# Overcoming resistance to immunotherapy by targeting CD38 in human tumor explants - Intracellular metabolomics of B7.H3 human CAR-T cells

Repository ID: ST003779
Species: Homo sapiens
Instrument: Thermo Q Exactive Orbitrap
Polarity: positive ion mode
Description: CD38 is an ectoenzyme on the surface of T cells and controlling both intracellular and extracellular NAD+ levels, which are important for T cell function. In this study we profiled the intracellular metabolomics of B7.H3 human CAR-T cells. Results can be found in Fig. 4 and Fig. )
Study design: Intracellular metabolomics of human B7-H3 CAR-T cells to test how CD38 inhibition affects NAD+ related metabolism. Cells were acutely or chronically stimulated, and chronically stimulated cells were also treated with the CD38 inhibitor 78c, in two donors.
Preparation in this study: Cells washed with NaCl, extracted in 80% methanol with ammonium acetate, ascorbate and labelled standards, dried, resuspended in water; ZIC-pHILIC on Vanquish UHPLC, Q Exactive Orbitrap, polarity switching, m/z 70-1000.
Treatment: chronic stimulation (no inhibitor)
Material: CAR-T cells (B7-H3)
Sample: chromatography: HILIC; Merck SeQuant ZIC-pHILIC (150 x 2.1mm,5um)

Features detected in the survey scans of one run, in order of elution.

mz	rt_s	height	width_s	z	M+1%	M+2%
243.124	316	6.4e5	23	-	-	-
282.118	316	5.7e5	22	-	-	-
224.053	316	5.4e5	14	-	-	-
123.040	316	4.3e5	120	-	-	-
240.109	316	2.3e5	7	-	-	-
272.129	317	8.2e5	9	-	-	-
138.055	317	7.9e5	24	-	-	-
121.069	317	4.1e5	57	-	-	-
269.100	317	2.7e5	79	-	-	-
302.104	317	2.6e5	9	-	-	-
153.102	317	2.4e5	10	-	-	-
169.109	319	2.2e6	5	-	-	-
193.109	319	2.2e6	6	-	-	-
127.087	319	2.1e6	6	-	-	-
155.093	319	2.1e6	7	-	-	-
163.098	319	2.0e6	6	-	-	-
122.071	319	1.9e6	8	-	-	-
97.076	319	1.9e6	5	-	-	-
207.124	319	1.7e6	12	-	-	-
123.067	319	1.6e6	9	-	-	-
114.066	319	1.6e6	6	-	-	-
167.093	319	1.6e6	5	-	-	-
138.066	319	1.5e6	5	-	-	-
156.077	319	1.5e6	5	-	-	-
181.109	319	1.5e6	6	-	-	-
126.066	319	1.5e6	13	-	-	-
139.098	319	1.5e6	6	-	-	-
194.104	319	1.5e6	5	-	-	-
125.082	319	1.4e6	6	-	-	-
117.066	319	1.3e6	5	-	-	-
206.104	319	1.3e6	5	-	-	-
191.093	319	1.3e6	6	-	-	-
220.119	319	1.3e6	9	-	-	-
202.109	319	1.3e6	6	-	-	-
126.103	319	1.3e6	6	-	-	-
232.120	319	1.2e6	9	-	-	-
149.082	319	1.2e6	10	-	-	-
145.097	319	1.2e6	5	-	-	-
209.104	319	1.2e6	7	-	-	-
141.077	319	1.2e6	5	-	-	-
144.113	319	1.2e6	6	-	-	-
208.120	319	1.2e6	7	-	-	-
182.093	319	1.1e6	10	-	-	-
128.082	319	1.1e6	5	-	-	-
197.104	319	1.1e6	6	-	-	-
115.087	319	1.1e6	8	-	-	-
164.093	319	1.0e6	6	-	-	-
175.098	319	1.0e6	8	-	-	-
217.120	319	1.0e6	7	-	-	-
138.103	319	1.0e6	7	-	-	-
131.082	319	9.9e5	5	-	-	-
95.060	319	9.8e5	26	-	-	-
89.071	319	9.7e5	14	-	-	-
150.103	319	9.5e5	9	-	-	-
205.109	319	9.5e5	8	-	-	-
85.076	319	9.3e5	6	-	-	-
157.097	319	9.2e5	6	-	-	-
195.088	319	9.2e5	8	-	-	-
109.076	319	8.7e5	17	-	-	-
218.104	319	8.7e5	8	-	-	-
153.077	319	8.6e5	6	-	-	-
177.114	319	8.4e5	8	-	-	-
165.077	319	8.4e5	10	-	-	-
223.119	319	8.4e5	6	-	-	-
302.135	319	8.2e5	23	-	-	-
234.135	319	8.2e5	9	-	-	-
142.098	319	7.9e5	8	-	-	-
188.093	319	7.7e5	12	-	-	-
211.119	319	7.7e5	9	-	-	-
183.088	319	7.5e5	7	-	-	-
161.082	319	7.4e5	12	-	-	-
260.151	319	7.4e5	27	-	-	-
247.130	319	7.3e5	5	-	-	-
142.061	319	7.0e5	7	-	-	-
233.114	319	6.8e5	13	-	-	-
189.114	319	6.6e5	9	-	-	-
124.051	319	6.6e5	8	-	-	-
246.135	319	6.1e5	12	-	-	-
224.115	319	6.0e5	5	-	-	-
217.082	319	5.9e5	5	-	-	-
180.113	319	5.6e5	9	-	-	-
192.125	319	5.6e5	7	-	-	-
103.087	319	5.5e5	9	-	-	-
216.124	319	5.1e5	9	-	-	-
166.071	319	5.0e5	23	-	-	-
156.113	319	5.0e5	5	-	-	-
229.120	319	4.8e5	9	-	-	-
113.082	319	4.7e5	5	-	-	-
217.109	319	4.5e5	6	-	-	-
262.130	319	4.5e5	7	-	-	-
235.130	319	4.1e5	8	-	-	-
185.103	319	3.9e5	13	-	-	-
222.099	319	3.9e5	7	-	-	-
289.140	319	3.9e5	10	-	-	-
192.088	319	3.8e5	7	-	-	-
235.119	319	3.7e5	7	-	-	-
237.135	319	3.3e5	9	-	-	-
224.151	319	3.3e5	17	-	-	-
200.056	319	3.1e5	83	-	-	-
162.103	319	2.8e5	9	-	-	-
239.103	319	2.6e5	14	-	-	-
258.109	319	2.4e5	54	-	-	-
245.150	319	2.4e5	9	-	-	-
173.099	320	1.2e6	16	-	-	-
285.072	320	3.4e5	49	-	-	-
87.055	320	3.2e5	22	-	-	-
253.079	321	6.3e5	30	-	-	-
173.105	321	3.4e5	14	-	-	-
266.104	321	3.4e5	14	-	-	-
234.097	322	1.0e6	47	-	-	-
160.061	322	5.3e5	50	-	-	-
261.121	322	4.4e5	69	-	-	-
148.067	322	3.3e5	14	-	-	-
216.196	322	3.0e5	62	-	-	-
272.075	322	2.7e5	23	-	-	-
174.089	323	2.1e6	14	-	-	-
108.068	323	1.1e6	13	-	-	-
251.070	323	9.7e5	14	-	-	-
168.069	323	9.1e5	31	-	-	-
415.099	323	6.6e5	33	-	-	-
321.082	323	5.4e5	24	-	-	-
199.089	323	4.7e5	16	-	-	-
387.121	323	4.1e5	10	-	-	-
310.113	323	3.4e5	52	-	-	-
204.076	323	3.3e5	6	-	-	-
126.079	323	3.1e5	14	-	-	-
142.074	323	3.0e5	23	-	-	-
154.045	323	2.6e5	16	-	-	-
148.056	323	2.5e5	13	-	-	-
132.066	323	2.5e5	31	-	-	-
277.066	323	2.5e5	29	-	-	-
268.140	323	2.4e5	14	-	-	-
303.087	323	2.4e5	7	-	-	-
303.099	323	2.3e5	49	-	-	-
328.131	323	2.3e5	9	-	-	-
329.115	324	1.0e6	8	-	-	-
304.084	324	8.1e5	12	-	-	-
408.057	324	3.0e5	7	-	-	-
426.068	324	2.5e5	7	-	-	-
173.153	325	4.2e5	16	-	-	-
354.082	325	3.8e5	52	-	-	-
383.218	325	2.4e5	12	-	-	-
341.116	325	2.3e5	21	-	-	-
322.094	327	8.6e5	10	-	-	-
308.117	327	7.7e5	38	-	-	-
427.168	327	7.3e5	17	-	-	-
132.097	327	3.5e5	5	-	-	-
173.117	327	3.3e5	8	-	-	-
321.098	327	2.6e5	6	-	-	-
86.060	328	1.3e6	34	-	-	-
420.151	328	7.2e5	19	-	-	-
139.124	328	3.9e5	14	-	-	-
132.107	328	3.0e5	9	-	-	-
139.125	329	5.0e5	17	-	-	-
173.129	329	4.5e5	21	-	-	-
87.044	329	2.6e5	13	-	-	-
91.107	330	4.2e5	19	-	-	-
289.129	330	3.9e5	28	-	-	-
422.167	330	3.0e5	34	-	-	-
343.114	331	6.9e5	30	-	-	-
180.146	331	5.9e5	21	-	-	-
209.092	331	4.4e5	19	-	-	-
251.135	331	4.0e5	12	-	-	-
205.181	331	2.5e5	19	-	-	-
378.177	334	4.6e5	54	-	-	-
370.234	334	4.6e5	15	-	-	-
139.115	334	4.4e5	13	-	-	-
377.251	334	4.3e5	17	-	-	-
247.167	334	2.5e5	28	-	-	-
159.077	335	7.8e5	19	-	-	-
317.098	335	5.3e5	87	-	-	-
190.051	335	2.7e5	66	-	-	-
308.619	335	2.6e5	48	-	-	-
248.103	335	2.4e5	62	-	-	-
354.103	335	2.3e5	63	-	-	-
194.093	336	1.0e6	17	-	-	-
200.165	336	4.3e5	24	-	-	-
207.182	336	3.3e5	13	-	-	-
170.093	337	1.6e6	19	-	-	-
281.134	337	8.9e5	41	-	-	-
144.066	337	8.3e5	19	-	-	-
263.124	337	8.3e5	20	-	-	-
198.113	337	3.1e5	77	-	-	-
212.199	337	2.7e5	14	-	-	-
290.135	337	2.4e5	40	-	-	-
227.086	338	7.7e5	14	-	-	-
329.096	338	3.5e5	20	-	-	-
148.067	338	2.9e5	20	-	-	-
192.074	338	2.8e5	16	-	-	-
184.108	341	2.0e6	20	-	-	-
307.114	341	1.0e6	19	-	-	-
204.113	341	8.3e5	8	-	-	-
147.077	341	3.4e5	29	-	-	-
190.098	342	8.6e5	22	-	-	-
112.039	342	7.3e5	55	-	-	-
338.146	342	7.3e5	20	-	-	-
115.123	342	4.1e5	75	-	-	-
192.087	342	4.0e5	16	-	-	-
328.103	342	3.7e5	28	-	-	-
204.201	342	2.3e5	12	-	-	-
163.072	343	1.5e6	16	-	-	-
285.108	343	1.4e6	18	-	-	-
204.113	343	8.1e5	12	-	-	-
164.056	343	3.2e5	14	-	-	-
332.145	343	3.0e5	20	-	-	-
154.061	344	2.7e5	19	-	-	-
110.071	345	2.2e6	5	-	-	-
97.076	345	1.9e6	5	-	-	-
151.098	345	1.8e6	5	-	-	-
122.071	345	1.7e6	5	-	-	-
136.087	345	1.5e6	5	-	-	-
179.093	345	1.5e6	5	-	-	-
275.124	345	1.3e6	20	-	-	-
193.109	345	1.2e6	5	-	-	-
286.140	345	1.1e6	23	1	16	-
155.093	345	1.1e6	5	-	-	-
149.082	345	1.0e6	5	-	-	-
123.067	345	9.8e5	14	-	-	-
156.077	345	9.3e5	12	-	-	-
85.076	345	8.6e5	11	-	-	-
167.093	345	8.4e5	6	-	-	-
175.098	345	8.3e5	5	-	-	-
181.109	345	8.0e5	5	-	-	-
117.066	345	8.0e5	6	-	-	-
138.103	345	7.8e5	5	-	-	-
126.103	345	7.8e5	5	-	-	-
194.104	345	7.4e5	9	-	-	-
128.082	345	7.0e5	12	-	-	-
164.093	345	6.9e5	13	-	-	-
202.109	345	6.8e5	12	-	-	-
141.077	345	6.6e5	7	-	-	-
150.103	345	6.5e5	5	-	-	-
168.077	345	6.5e5	13	-	-	-
209.103	345	6.3e5	6	-	-	-
205.109	345	6.2e5	5	-	-	-
191.093	345	6.2e5	13	-	-	-
165.077	345	6.1e5	6	-	-	-
145.097	345	5.6e5	5	-	-	-
142.098	345	5.5e5	5	-	-	-
183.124	345	5.4e5	6	-	-	-
85.028	345	4.7e5	16	-	-	-
153.077	345	4.7e5	12	-	-	-
161.082	345	4.6e5	12	-	-	-
211.119	345	4.1e5	8	-	-	-
205.121	345	4.0e5	15	-	-	-
189.114	345	4.0e5	13	-	-	-
216.124	345	3.9e5	21	-	-	-
330.118	345	3.7e5	22	-	-	-
183.088	345	3.3e5	12	-	-	-
225.135	345	3.2e5	12	-	-	-
233.114	345	3.0e5	14	-	-	-
241.119	345	2.9e5	13	-	-	-
186.124	345	2.8e5	15	-	-	-
214.109	345	2.8e5	12	-	-	-
269.124	345	2.4e5	9	-	-	-
252.098	345	2.3e5	37	-	-	-
145.061	346	4.9e5	22	-	-	-
84.045	346	3.8e5	28	-	-	-
145.050	346	3.3e5	16	-	-	-
116.071	346	2.9e5	32	-	-	-
217.118	348	1.8e6	16	1	13	-
289.103	348	2.6e5	38	-	-	-
162.113	349	1.4e6	18	-	-	-
204.136	349	3.7e5	16	-	-	-
112.051	350	1.0e6	14	-	-	-
320.109	350	3.1e5	15	-	-	-
163.080	351	2.4e5	23	-	-	-
314.135	353	9.7e5	25	-	-	-
236.064	353	3.7e5	13	-	-	-
185.045	353	3.2e5	26	-	-	-
158.045	355	2.2e6	16	-	-	-
98.071	355	2.1e6	5	-	-	-
128.954	355	1.8e6	18	-	-	-
203.055	355	1.7e6	26	1	11	-
196.108	355	1.4e6	37	1	11	-
101.071	355	1.2e6	5	-	-	-
190.082	355	1.2e6	13	-	-	-
127.062	355	1.1e6	16	-	-	-
179.093	355	8.5e5	6	-	-	-
239.066	355	7.2e5	60	-	-	-
139.098	355	5.8e5	6	-	-	-
128.082	355	5.3e5	7	-	-	-
117.066	355	5.2e5	6	-	-	-
169.109	355	5.1e5	7	-	-	-
168.113	355	4.6e5	7	-	-	-
131.082	355	4.0e5	7	-	-	-
130.086	355	3.8e5	23	-	-	-
260.124	355	3.7e5	43	-	-	-
106.086	355	3.5e5	13	-	-	-
190.071	355	3.4e5	25	-	-	-
324.092	355	3.2e5	50	-	-	-
140.034	355	2.6e5	18	-	-	-
283.140	355	2.6e5	44	-	-	-
291.070	355	2.5e5	20	-	-	-
239.103	355	2.5e5	29	-	-	-
133.099	355	2.3e5	19	-	-	-
137.082	356	2.2e6	4	-	-	-
122.071	356	1.3e6	5	-	-	-
110.071	356	1.2e6	6	-	-	-
151.098	356	1.0e6	5	-	-	-
163.098	356	8.7e5	6	-	-	-
136.087	356	8.5e5	6	-	-	-
193.109	356	7.5e5	5	-	-	-
155.093	356	6.8e5	5	-	-	-
123.067	356	6.6e5	5	-	-	-
175.098	356	6.4e5	5	-	-	-
181.109	356	6.2e5	6	-	-	-
156.077	356	6.1e5	6	-	-	-
167.093	356	5.6e5	6	-	-	-
202.109	356	5.4e5	6	-	-	-
164.093	356	5.0e5	9	-	-	-
211.012	356	4.8e5	14	-	-	-
194.104	356	4.5e5	6	-	-	-
126.103	356	4.1e5	6	-	-	-
208.119	356	3.4e5	7	-	-	-
132.098	356	3.4e5	12	-	-	-
115.087	356	3.1e5	6	-	-	-
134.071	356	2.8e5	6	-	-	-
134.118	356	2.7e5	29	-	-	-
234.918	356	2.6e5	48	-	-	-
118.082	357	7.3e5	6	-	-	-
132.107	357	3.6e5	16	-	-	-
74.087	357	2.4e5	16	-	-	-
300.119	357	2.3e5	45	-	-	-
127.073	358	1.5e6	14	-	-	-
137.046	358	1.3e6	40	-	-	-
180.146	358	4.9e5	18	-	-	-
138.122	358	4.6e5	14	-	-	-
173.129	358	4.3e5	18	-	-	-
132.107	358	2.4e5	14	-	-	-
119.084	359	5.6e5	13	-	-	-
132.097	359	3.3e5	18	-	-	-
199.181	359	2.3e5	19	-	-	-
377.251	360	4.9e5	18	-	-	-
278.087	360	4.0e5	15	-	-	-
376.162	360	4.0e5	40	-	-	-
118.082	362	1.0e6	15	-	-	-
118.092	362	4.3e5	16	-	-	-
118.052	362	3.6e5	9	-	-	-
118.083	363	9.1e5	14	-	-	-
259.093	363	5.5e5	41	-	-	-
177.087	363	3.4e5	20	-	-	-
269.088	363	2.5e5	20	-	-	-
248.149	364	7.8e5	21	-	-	-
261.072	364	2.9e5	64	-	-	-
178.071	364	2.3e5	46	-	-	-
185.165	365	6.0e5	22	-	-	-
118.121	365	2.8e5	11	-	-	-
220.115	365	2.4e5	8	-	-	-
139.126	366	3.3e5	14	-	-	-
140.068	367	9.0e5	19	-	-	-
228.098	369	7.3e5	18	-	-	-
277.103	370	1.7e6	18	1	11	-
90.066	370	1.4e6	13	-	-	-
331.114	370	6.5e5	19	-	-	-
171.028	370	6.1e5	14	-	-	-
156.051	370	3.0e5	16	-	-	-
174.124	370	2.8e5	15	-	-	-
239.086	371	7.8e5	14	-	-	-
327.103	372	3.3e5	12	-	-	-
102.066	372	2.9e5	14	-	-	-
203.091	372	2.5e5	14	-	-	-
322.107	373	3.5e5	12	-	-	-
217.104	373	2.8e5	20	-	-	-
292.114	373	2.3e5	18	-	-	-
328.121	374	1.5e6	12	-	-	-
185.056	374	1.3e6	28	-	-	-
276.119	374	4.9e5	15	-	-	-
113.035	374	2.9e5	19	-	-	-
102.055	376	2.2e6	9	-	-	-
145.072	378	5.0e5	14	-	-	-
146.060	378	3.6e5	18	-	-	-
135.028	378	2.3e5	23	-	-	-
282.120	379	4.7e5	18	-	-	-
185.065	380	1.5e6	13	-	-	-
155.075	380	6.1e5	18	-	-	-
229.099	380	6.0e5	16	-	-	-
204.100	380	5.9e5	15	-	-	-
281.080	380	3.2e5	13	-	-	-
140.045	382	9.4e5	21	-	-	-
104.053	382	8.3e5	21	-	-	-
157.072	382	6.3e5	20	-	-	-
177.114	382	5.6e5	19	-	-	-
272.124	382	4.2e5	22	-	-	-
118.065	382	3.8e5	20	-	-	-
200.036	382	2.6e5	21	-	-	-
306.080	382	2.5e5	14	-	-	-
118.123	383	9.1e5	5	-	-	-
307.076	383	8.8e5	14	-	-	-
107.066	383	7.5e5	19	-	-	-
156.066	383	5.3e5	28	-	-	-
206.090	384	4.8e5	18	-	-	-
157.097	385	1.1e6	36	-	-	-
316.223	385	7.8e5	22	1	16	-
153.114	385	5.5e5	18	-	-	-
217.119	385	4.4e5	16	-	-	-
138.055	385	3.5e5	38	-	-	-
146.045	385	3.5e5	22	-	-	-
137.071	386	2.1e6	54	1	11	5
208.108	386	9.9e5	18	1	14	-
